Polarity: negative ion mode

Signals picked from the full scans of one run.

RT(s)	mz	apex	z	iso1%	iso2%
359	1233.515	5.9e1	1	99	-
359	454.201	4.4e1	-	-	-
359	795.300	3.5e1	-	-	-
359	1123.402	3.1e1	-	-	-
360	1133.409	5.2e1	-	-	-
360	792.306	4.8e1	-	-	-
360	789.142	3.6e1	-	-	-
360	1165.411	3.6e1	-	-	-
361	808.150	3.7e1	-	-	-
362	482.202	3.8e1	-	-	-
363	806.324	5.2e1	-	-	-
363	1145.425	3.2e1	-	-	-
364	852.337	4.6e1	-	-	-
364	471.124	4.2e1	-	-	-
364	1047.355	2.4e1	-	-	-
365	763.328	3.6e1	-	-	-
365	761.302	3.4e1	-	-	-
365	643.244	3.3e1	-	-	-
366	1101.423	2.9e1	-	-	-
367	640.111	6.2e1	-	-	-
367	595.120	3.9e1	-	-	-
367	939.354	3.5e1	-	-	-
367	1017.350	2.2e1	-	-	-
368	761.314	5.3e1	-	-	-
368	1206.462	4.6e1	-	-	-
368	666.071	4.4e1	-	-	-
368	597.124	3.8e1	-	-	-
368	1307.528	3.1e1	-	-	-
368	1115.415	2.9e1	-	-	-
368	455.237	2.6e1	-	-	-
369	713.194	3.4e1	-	-	-
369	115.920	2.5e1	-	-	-
369	966.336	2.3e1	-	-	-
369	143.899	1.8e1	-	-	-
370	1309.529	5.2e1	-	-	-
370	853.328	5.0e1	-	-	-
370	156.896	4.8e1	-	-	-
370	1325.530	2.8e1	-	-	-
370	301.124	2.0e1	-	-	-
371	837.324	5.7e1	-	-	-
